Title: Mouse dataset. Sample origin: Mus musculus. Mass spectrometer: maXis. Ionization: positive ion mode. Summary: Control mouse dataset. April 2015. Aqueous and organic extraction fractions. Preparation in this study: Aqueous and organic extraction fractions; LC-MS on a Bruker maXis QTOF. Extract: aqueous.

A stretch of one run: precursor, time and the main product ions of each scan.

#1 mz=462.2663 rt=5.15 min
95.048, 140
109.066, 143
110.068, 295
111.050, 170
119.047, 138
129.100, 145
136.060, 148
137.058, 143
140.076, 158
143.088, 153
145.087, 140
159.085, 143
177.061, 190
183.048, 278
205.126, 168
212.097, 205
229.039, 140
230.122, 168
235.126, 158
255.061, 145
255.150, 155
270.932, 140
271.057, 140
283.071, 160
299.052, 999
300.059, 305
329.065, 190
332.199, 145
341.063, 140
343.194, 143
352.154, 153
377.203, 155
393.269, 195
423.218, 140
428.009, 150
452.198, 165

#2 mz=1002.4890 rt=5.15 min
52.041, 285
120.079, 318
136.074, 180
209.097, 260
213.098, 182
213.956, 184
215.139, 999
226.119, 226
243.152, 207
273.123, 232
283.142, 216
314.196, 301
351.203, 398
354.179, 730
390.275, 182
403.145, 242
405.202, 203
481.286, 180
517.183, 182
530.219, 258
560.258, 370
561.253, 205
563.348, 364
564.355, 260
579.898, 189
583.334, 198
652.367, 203
677.321, 230
732.399, 198
759.670, 216
780.826, 193
840.445, 184
862.311, 210
895.064, 186
945.453, 249
982.146, 196

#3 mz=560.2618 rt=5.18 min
107.051, 53
130.085, 45
133.100, 68
136.062, 52
161.128, 50
179.090, 45
195.082, 44
201.116, 58
203.121, 50
208.058, 46
211.104, 45
235.115, 75
277.112, 46
293.171, 44
296.959, 51
384.202, 45
414.283, 46
429.245, 48
436.733, 45
459.225, 48
468.246, 50
506.226, 154
506.777, 48
507.228, 55
509.235, 55
521.223, 53
524.242, 168
531.231, 49
536.234, 52
543.244, 45
543.299, 48
553.735, 62
554.241, 74
557.227, 65
558.251, 144
560.261, 999

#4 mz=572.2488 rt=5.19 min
130.069, 108
159.120, 104
163.041, 134
171.152, 114
184.074, 141
216.010, 107
227.103, 173
234.112, 111
286.190, 105
337.241, 137
351.150, 104
399.113, 107
422.093, 104
481.259, 129
482.213, 128
484.759, 119
503.260, 143
507.234, 128
516.186, 275
517.193, 114
527.253, 105
534.188, 267
534.314, 113
535.196, 134
536.231, 218
537.255, 170
545.252, 155
552.209, 329
553.211, 266
553.350, 111
554.239, 999
554.744, 225
555.196, 105
555.247, 452
556.203, 204
572.243, 506

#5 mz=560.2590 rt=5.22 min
110.072, 40
129.101, 114
138.015, 39
142.094, 41
149.131, 40
180.096, 39
183.107, 42
213.078, 39
228.094, 47
229.115, 47
286.032, 40
299.086, 40
334.128, 39
337.255, 67
338.258, 43
405.066, 39
420.177, 42
433.719, 42
474.677, 52
477.804, 40
501.237, 57
504.276, 45
506.234, 72
516.288, 47
517.182, 61
522.232, 48
524.242, 103
525.236, 56
530.200, 43
536.231, 79
539.247, 42
554.221, 67
557.243, 92
557.744, 42
558.238, 131
560.260, 999

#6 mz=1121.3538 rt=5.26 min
120.082, 186
129.100, 385
201.124, 213
215.137, 221
226.121, 192
229.116, 223
243.081, 170
243.131, 221
260.106, 999
261.167, 172
300.115, 184
344.179, 276
373.188, 213
417.180, 181
456.234, 180
521.269, 295
598.286, 172
599.284, 173
619.331, 233
674.871, 196
731.429, 210
732.948, 188
871.867, 205
893.954, 173
952.542, 197
958.542, 181
1017.600, 212
1036.102, 175
1036.307, 175
1057.107, 245
1057.478, 175
1070.242, 170
1070.419, 252
1112.871, 220
1113.114, 233
1114.109, 212

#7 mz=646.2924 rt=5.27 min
104.054, 102
110.069, 96
120.079, 106
129.101, 296
130.053, 128
132.079, 95
149.074, 120
155.116, 117
187.144, 161
217.135, 100
219.144, 122
225.092, 111
240.129, 103
244.125, 95
257.137, 96
260.108, 147
285.128, 127
286.110, 86
345.889, 87
411.258, 114
518.265, 87
534.201, 88
537.237, 90
546.738, 96
552.229, 205
553.228, 104
554.242, 999
554.739, 133
555.256, 446
556.252, 199
557.242, 93
558.235, 92
572.247, 605
573.250, 211
584.322, 110
644.001, 100

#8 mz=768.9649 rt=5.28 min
104.052, 238
110.071, 117
120.081, 208
129.101, 928
136.075, 437
149.073, 242
157.097, 142
175.118, 190
186.123, 119
187.143, 388
201.124, 204
209.095, 148
214.153, 170
215.139, 392
217.080, 133
228.171, 225
240.135, 196
243.133, 161
244.091, 177
260.106, 999
261.111, 159
261.158, 152
300.119, 177
304.118, 173
344.184, 125
357.177, 133
373.188, 358
400.257, 131
401.164, 133
453.803, 186
604.375, 221
604.884, 141
653.860, 175
668.901, 251
669.404, 177
732.954, 275

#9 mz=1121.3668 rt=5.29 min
104.052, 258
129.103, 249
185.095, 249
187.145, 246
214.152, 235
228.167, 237
233.165, 387
260.105, 999
300.122, 279
373.189, 806
388.223, 306
401.167, 237
429.280, 235
561.262, 246
660.891, 274
675.380, 274
694.375, 230
706.357, 230
770.515, 242
839.008, 237
872.150, 281
887.073, 244
890.901, 297
926.002, 251
1001.312, 262
1017.075, 301
1057.100, 297
1057.233, 313
1057.590, 311
1057.740, 341
1088.851, 262
1089.551, 237
1092.084, 274
1112.845, 267
1113.829, 262
1114.059, 258

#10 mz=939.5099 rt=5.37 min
104.051, 199
129.101, 787
136.074, 168
149.073, 461
157.096, 200
186.124, 227
187.144, 437
200.136, 300
201.123, 359
214.159, 165
215.138, 316
229.119, 220
242.146, 182
243.077, 236
243.134, 220
244.127, 152
260.105, 999
262.109, 169
300.119, 179
304.116, 172
373.183, 590
374.193, 166
383.153, 153
401.168, 226
438.264, 173
443.252, 163
480.284, 179
482.221, 151
585.293, 269
675.392, 156
733.457, 216
796.986, 339
890.685, 189
890.893, 168
904.530, 167
936.011, 158

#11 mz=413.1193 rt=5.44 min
107.051, 133
127.040, 117
136.062, 151
136.969, 133
137.133, 126
138.043, 148
148.044, 140
162.069, 115
163.130, 124
169.027, 115
187.060, 131
190.979, 120
205.089, 113
226.908, 124
229.117, 117
236.163, 124
253.096, 155
253.120, 144
256.066, 117
260.946, 113
277.122, 122
285.131, 129
294.065, 133
300.982, 124
301.037, 113
307.023, 135
307.083, 126
317.861, 142
343.236, 117
356.045, 117
373.129, 124
378.929, 122
387.199, 144
387.234, 122
395.119, 148
413.118, 999

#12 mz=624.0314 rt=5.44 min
393.970, 31
415.971, 24
475.993, 24
477.988, 49
540.005, 131
558.017, 42
622.028, 999
624.032, 28

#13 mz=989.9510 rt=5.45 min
110.070, 320
129.101, 999
136.075, 379
143.115, 210
157.092, 322
159.092, 246
171.108, 229
173.087, 207
187.148, 241
199.111, 231
215.139, 787
216.142, 241
218.115, 274
230.112, 265
231.099, 215
243.113, 210
243.135, 303
249.126, 212
258.109, 246
260.147, 258
276.169, 207
337.137, 207
354.173, 286
357.171, 262
399.173, 222
458.184, 210
542.246, 226
559.248, 243
650.848, 234
653.323, 226
838.478, 212
843.426, 236
905.457, 246
965.555, 255
973.503, 217
986.135, 210

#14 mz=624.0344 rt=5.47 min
393.970, 32
413.980, 22
455.985, 31
475.993, 26
477.988, 42
540.005, 133
558.014, 41
622.029, 999
624.034, 28

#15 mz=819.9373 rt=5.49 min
101.068, 243
110.072, 734
120.080, 416
129.103, 649
136.073, 539
155.080, 267
159.091, 410
166.059, 838
170.100, 227
183.148, 223
186.125, 229
201.120, 251
215.138, 223
217.085, 229
220.110, 269
221.108, 257
237.134, 999
238.136, 257
254.117, 235
261.147, 297
312.164, 235
335.241, 251
428.222, 231
433.727, 491
456.219, 233
458.305, 488
467.226, 229
470.211, 277
483.251, 227
499.283, 271
519.766, 297
568.313, 221
571.392, 523
642.426, 382
766.353, 322
818.114, 249

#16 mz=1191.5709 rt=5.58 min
109.025, 351
127.036, 166
163.062, 225
169.050, 140
186.074, 149
187.060, 999
229.070, 371
245.136, 146
247.082, 683
248.084, 189
263.140, 149
267.106, 114
354.177, 160
421.353, 236
422.353, 155
423.351, 166
439.353, 401
440.358, 147
457.373, 304
458.359, 116
465.211, 145
520.761, 120
589.924, 112
597.355, 138
597.385, 137
598.319, 125
600.333, 112
700.345, 125
789.396, 112
823.697, 123
862.475, 120
912.919, 120
1025.501, 143
1142.461, 128
1142.924, 145
1160.557, 123

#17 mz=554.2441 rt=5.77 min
148.003, 9
235.762, 5
337.249, 10
395.257, 6
429.260, 5
434.199, 5
462.686, 5
482.184, 6
484.243, 7
493.204, 6
500.214, 22
501.219, 12
502.243, 8
503.219, 6
505.273, 5
512.235, 9
516.176, 8
516.315, 5
518.220, 48
519.229, 14
520.228, 9
520.259, 10
521.287, 5
524.241, 5
536.235, 119
537.239, 35
537.534, 5
538.246, 23
539.243, 7
552.217, 6
552.277, 6
554.245, 999

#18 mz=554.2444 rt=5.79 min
148.003, 17
307.062, 5
321.848, 5
337.251, 7
413.263, 7
430.764, 6
484.247, 8
485.243, 7
500.215, 25
501.218, 9
502.222, 9
502.242, 7
502.274, 6
518.221, 43
519.230, 21
520.224, 12
522.265, 7
524.238, 7
536.235, 154
537.235, 63
538.241, 21
538.675, 5
552.208, 6
554.245, 999

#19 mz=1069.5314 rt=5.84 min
110.071, 193
129.101, 177
139.048, 183
226.114, 185
229.069, 253
316.134, 223
319.240, 230
337.251, 400
462.269, 708
463.268, 294
480.268, 168
500.212, 890
501.207, 249
502.229, 216
536.234, 291
538.282, 530
539.273, 264
554.243, 999
555.256, 173
560.269, 206
616.311, 175
695.104, 172
961.473, 434
962.465, 282
963.487, 198
979.481, 286
981.475, 167
997.486, 244
998.489, 220
1015.510, 198
1016.502, 177
1017.509, 159
1033.523, 667
1034.518, 292
1051.526, 428
1053.524, 211

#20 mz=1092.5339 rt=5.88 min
129.064, 247
129.102, 487
136.074, 981
137.078, 242
159.089, 336
169.127, 249
173.124, 254
183.146, 363
187.079, 352
201.123, 261
258.110, 242
298.120, 347
300.116, 341
315.144, 267
337.248, 430
344.148, 240
356.186, 254
357.213, 240
396.261, 293
413.201, 473
421.345, 382
440.359, 302
457.367, 398
462.266, 843
484.244, 288
520.270, 263
554.249, 544
555.252, 247
560.258, 999
561.262, 380
581.833, 277
615.308, 265
828.408, 256
980.463, 249
1083.525, 272
1092.522, 565

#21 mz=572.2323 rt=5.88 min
136.071, 207
145.049, 146
159.079, 127
183.172, 120
195.140, 127
262.034, 129
343.096, 120
357.293, 120
362.189, 122
395.253, 207
402.710, 131
411.182, 145
466.805, 139
467.149, 139
483.187, 122
500.208, 177
514.156, 205
516.107, 127
516.182, 462
517.188, 253
518.175, 259
518.214, 160
534.195, 209
535.201, 179
536.219, 223
537.181, 133
551.179, 143
552.198, 154
553.213, 127
554.160, 190
554.242, 999
554.761, 164
555.245, 215
556.259, 202
563.259, 282
570.212, 323

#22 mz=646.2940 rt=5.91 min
104.104, 35
111.071, 33
119.045, 35
120.078, 44
124.128, 36
141.017, 35
157.099, 35
158.106, 32
159.114, 36
176.106, 44
185.121, 48
216.145, 32
217.117, 32
229.160, 35
243.129, 33
254.156, 33
290.144, 33
329.198, 44
348.202, 33
369.180, 45
475.106, 36
508.822, 37
524.227, 34
536.204, 33
554.245, 999
555.251, 222
556.241, 100
557.245, 35
560.273, 39
572.256, 60
574.252, 34
588.982, 33
591.196, 33
614.287, 45
624.320, 68
644.007, 139

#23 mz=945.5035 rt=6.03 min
102.054, 211
110.069, 324
120.082, 240
129.104, 485
130.094, 189
132.100, 189
136.077, 459
141.016, 549
145.047, 200
155.079, 192
159.092, 202
163.061, 257
183.077, 192
185.090, 202
186.079, 207
186.121, 198
189.163, 196
201.121, 270
203.177, 198
216.111, 202
228.131, 228
249.123, 198
249.160, 189
300.119, 283
300.165, 198
403.327, 202
421.344, 999
439.355, 568
440.355, 376
457.356, 272
494.239, 189
496.343, 246
571.396, 216
572.312, 215
751.306, 200
777.403, 229

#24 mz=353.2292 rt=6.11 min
112.981, 81
117.067, 104
133.089, 93
140.153, 86
145.101, 107
146.062, 98
149.126, 90
175.107, 84
185.016, 89
187.098, 82
205.129, 84
210.110, 95
210.148, 89
212.068, 86
216.921, 87
219.104, 137
220.881, 112
229.072, 96
230.143, 110
232.146, 84
235.069, 89
236.111, 92
238.078, 86
245.025, 82
247.179, 92
252.983, 84
254.214, 82
258.150, 89
264.870, 103
283.082, 82
291.185, 86
293.066, 92
297.131, 96
331.205, 95
351.237, 87
353.229, 999

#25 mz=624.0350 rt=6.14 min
393.970, 23
415.971, 23
455.986, 27
475.995, 36
477.990, 45
540.006, 128
558.014, 52
622.029, 999

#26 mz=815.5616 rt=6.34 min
136.073, 46
147.114, 36
159.116, 78
161.132, 32
173.135, 36
197.133, 35
213.167, 32
239.174, 33
245.155, 127
246.152, 36
253.162, 50
271.168, 174
272.172, 59
273.183, 53
285.187, 35
297.186, 44
317.226, 119
319.236, 41
335.237, 380
336.240, 57
337.251, 118
338.253, 50
353.246, 999
354.251, 281
355.261, 862
356.267, 161
371.256, 381
372.256, 109
373.272, 809
374.274, 144
375.275, 33
389.268, 358
390.269, 98
391.280, 73
392.285, 31
407.272, 50

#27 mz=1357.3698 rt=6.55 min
120.080, 999
129.101, 569
136.072, 315
157.135, 216
173.128, 173
183.149, 287
191.117, 214
211.141, 218
216.096, 216
226.124, 275
226.156, 251
241.141, 178
258.107, 184
266.156, 294
284.119, 214
334.139, 214
464.279, 459
465.284, 352
486.260, 202
504.268, 207
523.857, 225
524.064, 235
527.651, 224
655.084, 184
679.339, 180
687.107, 210
694.101, 174
694.357, 205
695.381, 182
854.761, 184
863.094, 175
1078.368, 173
1171.009, 192
1210.877, 181
1224.447, 189
1355.812, 236

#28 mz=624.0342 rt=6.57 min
331.952, 25
393.971, 32
455.986, 26
475.995, 34
477.989, 53
540.004, 141
558.015, 47
622.028, 999
624.034, 27

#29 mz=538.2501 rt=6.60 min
110.068, 48
136.116, 48
164.978, 59
167.071, 49
184.075, 45
195.018, 48
211.153, 54
239.964, 60
241.159, 53
249.023, 47
283.098, 45
296.065, 49
338.075, 51
367.075, 46
408.152, 67
410.471, 52
415.227, 54
426.162, 50
431.173, 49
431.491, 50
445.229, 60
448.226, 57
471.676, 53
475.756, 47
482.509, 45
485.224, 56
487.264, 49
502.229, 226
502.328, 46
503.234, 68
504.087, 58
520.244, 219
520.314, 45
522.249, 49
536.224, 52
538.247, 999

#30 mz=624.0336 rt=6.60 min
393.970, 27
413.977, 20
415.973, 21
455.984, 25
475.990, 32
477.988, 51
540.004, 114
558.017, 40
622.028, 999

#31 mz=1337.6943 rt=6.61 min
110.071, 132
120.079, 999
129.101, 267
136.073, 155
169.097, 296
183.149, 120
191.116, 192
216.101, 162
226.153, 198
258.106, 127
284.132, 126
339.264, 313
354.171, 170
462.262, 175
464.279, 774
465.286, 202
512.248, 150
524.084, 125
544.263, 332
546.281, 122
555.885, 145
556.074, 143
592.710, 127
634.057, 140
654.849, 114
665.852, 123
684.607, 144
687.361, 222
694.107, 154
728.835, 126
758.403, 125
882.100, 127
911.804, 118
921.441, 138
996.706, 123
1296.096, 123

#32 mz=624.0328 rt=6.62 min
415.972, 20
455.986, 25
475.993, 33
477.989, 47
540.004, 113
541.007, 20
558.014, 38
622.028, 999
624.031, 26

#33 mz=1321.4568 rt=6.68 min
110.070, 748
120.080, 999
121.083, 392
129.102, 701
136.073, 575
141.101, 314
169.097, 303
185.130, 291
203.141, 295
211.144, 484
212.101, 308
215.173, 273
219.111, 283
226.117, 265
226.155, 394
228.135, 293
276.140, 311
284.124, 432
334.137, 328
339.265, 370
387.203, 322
433.203, 275
464.282, 927
465.287, 318
517.912, 314
527.671, 293
546.491, 288
550.086, 356
687.340, 344
694.352, 497
694.601, 290
700.664, 293
1280.771, 259
1302.491, 332
1318.003, 285
1319.694, 301

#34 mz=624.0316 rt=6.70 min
393.970, 27
413.976, 23
415.972, 22
455.986, 34
475.992, 38
477.986, 53
540.004, 135
558.014, 42
622.027, 999
624.029, 34

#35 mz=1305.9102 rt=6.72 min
110.069, 310
120.079, 999
121.083, 242
129.102, 431
136.074, 566
169.095, 308
183.151, 354
185.124, 332
187.110, 323
191.116, 374
216.101, 387
219.144, 216
226.154, 423
248.147, 229
266.153, 259
284.122, 675
319.687, 260
345.160, 231
462.263, 343
464.281, 609
529.270, 284
544.268, 268
546.482, 229
546.690, 236
555.604, 238
598.052, 229
666.602, 216
687.359, 216
712.610, 231
825.769, 224
889.957, 224
920.114, 229
963.497, 224
1057.780, 310
1284.705, 253
1296.094, 220

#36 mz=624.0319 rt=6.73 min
393.969, 31
455.985, 26
475.992, 24
477.988, 41
540.004, 116
558.014, 45
622.028, 999
624.033, 23

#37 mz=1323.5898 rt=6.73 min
120.080, 999
121.083, 223
129.100, 274
136.073, 396
169.095, 319
211.149, 197
212.153, 186
226.118, 194
227.180, 171
276.134, 165
339.263, 171
405.176, 210
462.264, 202
464.283, 420
468.254, 207
527.674, 217
544.308, 226
546.487, 217
555.479, 309
555.695, 294
627.319, 194
658.838, 180
659.327, 181
666.094, 187
666.334, 193
682.597, 178
711.871, 165
795.396, 167
849.082, 183
884.517, 200
887.791, 284
925.451, 171
925.816, 171
1178.574, 193
1299.608, 167
1319.093, 170

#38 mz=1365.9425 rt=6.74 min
101.073, 332
110.070, 527
120.080, 716
121.082, 436
129.101, 982
136.076, 999
141.100, 409
155.033, 384
159.094, 329
169.095, 412
191.117, 362
201.083, 475
215.054, 373
216.097, 327
226.119, 365
247.107, 324
266.158, 447
464.278, 659
488.067, 406
518.251, 321
527.274, 318
527.663, 324
533.062, 343
665.822, 327
666.089, 349
666.322, 313
687.619, 360
687.850, 318
777.329, 318
791.554, 357
799.238, 329
818.693, 321
925.134, 423
964.257, 343
1030.974, 327
1341.015, 480

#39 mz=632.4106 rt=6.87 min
147.116, 23
159.116, 43
199.146, 27
209.131, 25
213.165, 31
227.174, 35
245.152, 69
246.155, 21
247.169, 37
259.169, 21
261.181, 23
273.187, 30
319.241, 28
337.250, 39
338.251, 25
355.261, 999
356.265, 286
357.268, 32
373.273, 188
374.275, 45
410.260, 34
410.757, 25
428.271, 36
429.230, 120
430.230, 33
431.274, 25
447.239, 390
448.246, 136
449.245, 29
465.249, 297
466.256, 161
483.265, 64
484.264, 31

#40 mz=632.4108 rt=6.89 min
107.080, 40
121.102, 26
135.124, 26
157.100, 26
161.131, 56
199.150, 30
201.164, 26
209.129, 29
213.163, 67
215.174, 28
245.155, 69
247.167, 31
254.202, 27
287.196, 35
319.239, 33
337.250, 38
355.262, 999
356.266, 310
357.268, 77
373.271, 176
374.272, 64
401.749, 26
417.243, 32
419.757, 29
428.264, 43
428.768, 34
429.231, 131
431.270, 58
447.240, 511
448.247, 156
449.244, 31
452.248, 26
465.250, 419
466.254, 133
469.248, 26
483.259, 76
